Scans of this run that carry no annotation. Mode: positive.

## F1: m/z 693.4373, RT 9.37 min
95.083 7.4
105.071 9.4
107.080 9.8
109.100 8.7
119.087 8.9
121.100 11.5
123.079 15.0
133.096 7.8
135.116 8.1
145.103 10.5
147.115 8.4
149.130 7.0
161.100 8.5
161.131 6.5
171.121 8.0
172.117 8.3
189.162 7.6
207.138 43.2
208.148 7.9
216.182 8.4
233.192 6.5
281.174 28.9
282.180 13.7
307.228 100.0
308.231 23.6
309.226 6.9
337.293 7.0
377.264 27.8
378.272 12.3
413.182 7.4
513.352 58.9
514.361 14.7
515.371 7.2
519.290 10.1
622.020 8.3
691.400 28.7

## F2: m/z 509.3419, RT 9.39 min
136.087 4.9
151.079 6.2
165.091 87.7
166.095 4.9
187.112 8.9
190.097 4.5
191.106 4.5
205.124 56.7
206.127 10.4
231.033 4.6
245.049 100.0
246.051 16.7
247.047 6.3
250.920 4.0
285.079 53.5
286.089 4.6

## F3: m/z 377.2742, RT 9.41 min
95.086 100.0
116.986 43.7
120.080 33.7
121.099 46.3
134.995 34.9
142.985 32.6
145.102 35.6
153.008 48.3
166.998 48.6
174.990 46.3
191.036 32.2
213.004 34.9
323.152 41.8

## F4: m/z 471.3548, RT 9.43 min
85.026 12.1
137.135 6.1
151.073 11.6
173.061 17.9
177.170 5.8
178.048 9.9
196.059 24.8
201.165 6.4
213.088 24.8
213.164 6.8
214.092 8.2
218.087 5.8
219.115 6.1
246.086 7.6
261.065 7.0
320.737 6.0
321.277 100.0
322.279 26.8
329.255 6.2
357.337 5.8
401.024 5.9
429.331 6.2
454.289 8.4
469.292 6.4
469.325 12.1

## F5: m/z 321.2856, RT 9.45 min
79.052 12.0
81.069 32.4
87.041 6.6
91.054 59.1
92.056 6.0
93.069 58.6
95.049 15.6
95.085 100.0
96.087 8.4
97.063 6.2
105.068 61.7
106.071 5.7
107.084 34.4
108.087 5.9
109.064 6.7
109.100 59.4
113.059 37.1
117.068 16.3
119.084 34.7
120.088 5.4
121.065 5.7
121.100 30.1
123.115 10.5
131.084 31.2
133.101 27.8
135.081 5.4
135.117 23.2
145.100 30.1
147.116 14.4
149.130 5.5
159.116 12.1
161.134 11.6
173.131 6.5
175.150 7.2
177.162 5.6
303.268 6.8

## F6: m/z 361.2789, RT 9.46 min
81.060 11.2
95.083 10.7
98.976 100.0
102.088 10.6
102.945 13.8
116.986 16.2
134.995 26.6
153.001 11.3
169.117 16.3
172.133 10.6
177.123 14.1
189.121 20.4
190.120 13.0
198.126 24.0
199.135 10.5
280.291 12.0
317.178 12.7
357.228 11.4

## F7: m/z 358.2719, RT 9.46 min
95.084 17.1
96.090 4.3
97.101 7.8
98.974 100.0
106.086 4.5
107.084 8.3
109.098 11.6
111.112 4.4
113.060 4.9
116.985 34.9
121.101 7.2
123.118 5.7
124.123 4.2
133.012 6.7
133.097 7.3
134.995 29.3
135.117 7.1
147.113 8.5
149.130 12.6
151.027 6.0
153.006 14.1
159.113 8.7
168.114 5.4
177.120 14.1
189.121 42.9
198.127 38.9
261.259 6.8
267.125 5.1
321.281 18.7
335.226 18.1
336.228 6.6

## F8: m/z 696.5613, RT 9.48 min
189.122 14.5
198.127 31.5
358.264 88.5
358.765 39.8
359.267 10.9
361.271 100.0
362.275 9.0
377.236 8.1

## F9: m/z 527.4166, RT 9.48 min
98.974 19.3
116.985 7.6
134.996 7.4
189.122 91.1
190.127 4.0
198.127 100.0
199.133 4.1
207.135 4.0
321.275 7.2
335.227 8.0
358.263 54.5
358.765 18.2
359.269 9.7
377.237 40.3
378.240 9.0

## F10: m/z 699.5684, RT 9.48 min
189.121 5.0
198.128 10.0
358.264 27.0
358.765 16.0
359.267 5.2
361.271 100.0
362.275 22.2

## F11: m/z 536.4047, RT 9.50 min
95.085 11.0
98.973 26.7
104.106 13.0
109.100 19.5
111.117 11.3
113.058 11.9
116.983 15.4
121.101 17.2
131.002 10.6
149.131 15.0
163.154 11.3
168.120 10.9
169.017 11.5
187.031 21.5
189.122 73.5
191.024 15.0
198.128 100.0
241.038 17.4
243.032 12.8
245.035 15.1
255.049 11.9
263.236 14.4
283.078 10.9
321.277 30.9
335.225 13.2
337.205 21.9
358.261 29.6
358.765 16.3
366.264 13.1
377.235 57.1
393.209 32.0
394.205 11.9
395.212 31.3
396.216 12.8
397.211 10.3
473.330 17.8

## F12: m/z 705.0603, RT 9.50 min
95.085 4.7
189.121 26.5
198.127 39.4
241.037 4.5
263.238 7.7
297.101 4.6
303.266 4.7
321.279 19.4
322.285 4.5
358.264 100.0
358.764 48.8
359.268 12.3
361.271 12.6
362.273 12.5
363.277 10.2
366.261 7.9
367.282 25.4
367.754 4.1
368.249 6.4
368.283 5.1
377.237 14.1
378.241 4.3
393.209 18.1
394.211 4.9
395.208 20.5
396.213 5.9
397.207 7.3

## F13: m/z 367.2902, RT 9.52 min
93.070 40.7
98.975 76.9
105.073 19.1
109.102 27.7
116.984 41.6
131.001 98.7
134.998 28.2
142.997 24.5
149.012 86.4
153.988 20.1
157.014 36.6
158.995 22.7
161.096 28.6
162.965 28.4
167.025 100.0
168.994 35.7
171.014 26.4
171.032 25.1
175.023 23.8
176.967 18.8
183.031 22.1
185.025 29.0
187.027 23.2
189.121 47.0
191.031 27.7
195.032 27.1
197.046 25.1
198.129 53.0
198.998 20.8
201.039 19.9
263.242 25.1
321.279 21.0
337.206 60.6
341.135 21.0
355.218 19.7
365.341 22.1

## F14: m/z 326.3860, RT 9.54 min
93.071 6.1
184.201 12.6
186.221 100.0
187.226 16.8
193.009 5.4
215.062 4.8

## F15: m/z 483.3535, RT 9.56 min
149.095 13.6
165.087 13.1
187.039 11.5
194.913 9.1
203.105 9.1
255.046 9.1
319.262 100.0
320.265 30.3
321.278 20.4
481.330 20.7
481.366 29.7

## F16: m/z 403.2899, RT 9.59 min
85.025 4.3
115.965 6.1
117.960 16.9
119.953 5.3
123.083 8.9
133.974 20.7
135.969 4.6
148.958 6.5
149.983 8.5
150.068 6.1
151.075 100.0
152.078 6.0
167.954 4.1
175.112 5.4
177.093 5.1
177.988 6.8
188.109 14.5
191.108 21.2
203.144 4.4
213.119 5.3
225.114 4.9
228.137 8.4
267.142 4.5
331.962 9.4
334.171 4.7
373.195 8.5
373.958 7.6
375.963 7.2
387.217 5.4

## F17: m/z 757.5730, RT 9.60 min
184.073 100.0
185.076 4.3
357.280 10.6
377.268 13.9
403.285 19.4
404.289 5.7

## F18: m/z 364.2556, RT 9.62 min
85.063 4.2
91.050 8.7
95.086 9.2
105.067 5.7
107.042 5.5
107.085 5.3
108.039 11.3
109.101 4.2
110.060 10.0
121.102 4.3
131.083 6.6
133.101 4.5
136.038 100.0
137.044 10.9
138.048 5.2
154.054 17.7
164.039 4.0
189.163 5.0
243.223 4.9
262.137 4.2
339.230 8.9
346.239 10.7
347.238 10.6
364.251 39.7

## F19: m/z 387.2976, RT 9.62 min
91.057 5.8
135.080 9.4
151.077 49.5
159.081 6.4
163.112 5.7
164.113 6.6
165.090 5.6
175.114 24.5
176.090 6.4
177.090 41.8
189.005 6.7
189.127 10.2
190.103 7.9
191.106 100.0
192.108 18.7
193.113 6.5
205.121 32.2
206.127 11.9
207.075 5.2
286.119 5.8
311.188 10.9
327.165 8.1

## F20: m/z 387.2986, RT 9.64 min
123.078 4.7
135.079 6.1
151.076 28.9
163.114 11.9
165.093 4.0
173.099 6.2
175.112 15.5
176.080 10.7
177.091 23.4
189.093 4.1
189.127 11.1
191.106 100.0
205.123 18.2
206.126 4.9
329.197 7.7
368.257 4.8

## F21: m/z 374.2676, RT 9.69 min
95.085 10.0
109.102 8.8
119.084 5.6
121.101 7.4
131.001 18.9
149.010 22.9
167.024 12.8
263.237 5.6
319.193 25.8
320.203 5.3
321.195 4.1
337.204 100.0
337.271 6.1
338.205 12.7
339.214 4.1
355.214 8.2
360.216 5.2

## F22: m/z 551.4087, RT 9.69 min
95.083 5.9
109.100 8.3
131.001 12.0
133.101 4.5
149.013 16.3
161.131 4.5
167.022 15.1
197.119 25.2
263.236 14.1
319.197 28.3
335.168 4.4
337.207 100.0
337.276 7.6
338.210 25.5
355.218 12.4
360.219 4.2
374.259 19.8
374.762 7.3
393.231 9.1

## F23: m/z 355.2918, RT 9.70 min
81.063 12.2
91.053 48.6
93.069 38.7
95.045 6.4
95.084 99.6
96.086 7.5
97.061 6.4
97.100 6.9
105.068 28.3
106.072 7.0
107.085 37.5
109.100 100.0
110.104 10.0
119.085 52.2
120.090 6.3
121.100 44.7
123.114 19.9
133.101 62.1
134.105 6.9
135.113 13.7
137.132 32.6
147.116 44.6
148.117 6.3
149.131 19.7
161.132 33.5
163.147 32.0
165.129 7.2
175.149 27.4
177.161 12.6
189.163 13.1
203.176 11.6
245.226 55.7
246.230 12.3
263.237 69.9
264.241 16.5
337.275 17.1

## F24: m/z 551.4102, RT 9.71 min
95.084 5.4
109.101 7.3
131.000 17.8
147.115 4.5
149.013 17.0
167.023 16.8
197.119 20.5
206.123 6.6
243.141 5.4
263.239 8.6
319.194 16.0
320.200 4.9
337.205 100.0
337.274 11.4
338.210 18.6
341.201 5.4
355.216 11.1
374.256 18.4
374.758 6.3
393.228 5.9

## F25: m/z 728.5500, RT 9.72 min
197.119 10.9
243.143 5.2
263.238 4.6
337.204 17.8
374.258 55.2
374.760 25.8
375.257 12.3
377.267 100.0
378.271 9.9
393.227 4.5

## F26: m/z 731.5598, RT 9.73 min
197.118 4.1
337.206 6.2
374.257 10.7
374.759 5.3
375.255 5.7
377.266 100.0
378.270 23.2

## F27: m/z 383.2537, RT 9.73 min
81.068 36.0
93.070 24.2
107.086 27.2
109.101 67.2
121.066 21.0
121.100 37.6
123.117 25.4
140.979 37.8
142.998 33.0
145.009 34.2
147.120 26.3
154.963 21.1
156.995 19.9
157.017 100.0
160.097 40.3
161.012 22.8
164.988 25.1
167.033 28.9
171.022 26.5
173.109 76.5
174.990 30.1
185.013 33.9
189.007 31.4
196.047 19.7
203.014 19.5
203.181 23.7
215.021 41.4
232.015 21.0
243.014 31.9
313.092 20.6
331.137 32.6
333.151 52.8
334.169 36.9
335.164 80.3
336.167 24.5
381.320 19.7

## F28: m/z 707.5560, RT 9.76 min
353.267 43.4
354.272 6.7
375.250 100.0
376.253 22.4
377.266 38.3
378.267 10.9

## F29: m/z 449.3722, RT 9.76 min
109.099 6.0
131.089 4.0
151.075 100.0
152.078 9.1
164.082 6.0
165.090 40.9
166.094 5.7
177.091 28.2
178.094 10.4
186.952 4.4
189.091 4.9
191.106 67.7
192.110 5.4
203.106 4.4
205.121 34.4
206.122 4.6
231.137 4.4
431.354 4.1

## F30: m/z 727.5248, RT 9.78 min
375.250 100.0
376.254 19.6
377.265 11.6

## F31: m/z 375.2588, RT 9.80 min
91.055 33.1
119.082 43.1
123.082 28.3
125.023 23.8
140.985 25.6
142.978 26.2
153.040 26.8
159.122 24.4
165.967 24.1
168.999 49.4
189.003 62.6
191.000 28.0
207.005 23.8
226.050 26.5
278.111 39.8
301.104 22.9
317.180 100.0
335.190 87.7

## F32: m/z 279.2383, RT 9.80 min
79.054 9.6
81.067 11.0
91.053 20.6
93.068 20.4
95.063 6.0
95.085 100.0
97.067 4.7
105.065 8.1
107.085 15.3
109.101 80.5
110.102 7.6
119.088 6.5
121.081 5.1
121.101 25.0
122.108 5.3
123.117 21.2
131.076 4.9
133.102 4.9
134.102 5.6
135.078 4.6
135.118 30.5
145.099 20.3
147.116 5.2
149.092 15.5
149.128 6.7
159.114 9.0
161.133 10.3
163.144 8.4
173.135 7.6
175.152 5.9
187.147 12.3
195.132 6.2
205.157 6.5
217.194 4.8
223.168 8.3
243.212 6.5

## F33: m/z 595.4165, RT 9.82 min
165.089 4.2
297.206 7.3
315.222 5.8
317.178 82.9
318.184 16.0
335.146 5.7
335.189 100.0
336.196 11.6
337.197 5.2
358.207 8.3
373.257 5.1
539.392 4.0

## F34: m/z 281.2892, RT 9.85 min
81.068 16.8
93.073 5.4
95.084 100.0
96.088 7.1
97.098 6.1
109.100 44.1
219.053 10.0

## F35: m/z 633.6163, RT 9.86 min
81.069 10.1
83.084 8.0
95.084 87.8
96.085 6.5
97.100 33.6
109.100 100.0
110.104 7.7
111.116 36.4
123.117 43.9
125.130 15.0
137.131 22.6
151.148 18.5
165.163 12.1
193.193 9.3
207.212 14.3
221.225 8.1
263.273 50.2
264.280 8.3
281.284 52.4
282.287 5.7
299.296 30.1
300.296 4.2
335.193 5.8

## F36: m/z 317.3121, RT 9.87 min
79.052 5.9
81.068 30.8
93.068 10.1
95.085 100.0
98.102 5.1
109.100 85.8
110.103 9.0
123.117 11.7
137.132 6.9

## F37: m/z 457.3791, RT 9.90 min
95.084 5.2
107.086 10.0
109.100 10.3
119.084 7.0
121.101 6.1
123.117 5.0
133.101 11.1
135.117 4.5
147.114 6.6
149.132 7.1
161.131 10.7
163.147 9.0
167.106 7.0
189.163 41.4
190.168 5.3
191.180 74.7
192.182 6.3
203.179 100.0
204.182 12.8
205.198 8.5
215.179 4.4
217.194 9.0
221.191 9.7
231.210 7.5
249.185 15.7
439.362 4.2

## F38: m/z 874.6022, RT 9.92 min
208.064 5.7
339.268 14.0
357.278 10.1
464.283 100.0
465.289 29.0
466.288 11.8
820.548 5.5

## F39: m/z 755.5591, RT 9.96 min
184.073 72.2
374.303 9.4
375.250 100.0
376.256 21.2
377.254 5.1
399.247 5.8
400.252 5.6
401.267 7.6
403.282 60.0
404.286 15.0

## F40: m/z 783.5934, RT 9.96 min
184.073 21.7
399.251 4.0
401.266 17.3
402.273 4.5
403.281 100.0
404.287 23.5
405.286 6.1

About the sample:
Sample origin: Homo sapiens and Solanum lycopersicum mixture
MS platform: maXis
Serum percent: 20
Material: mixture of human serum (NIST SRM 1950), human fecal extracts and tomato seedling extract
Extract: 70/30 methanol/water, SPE Oasis HLB
Study: Gradient benchmark dataset for ordination methods (q-TOF data only)
MassIVE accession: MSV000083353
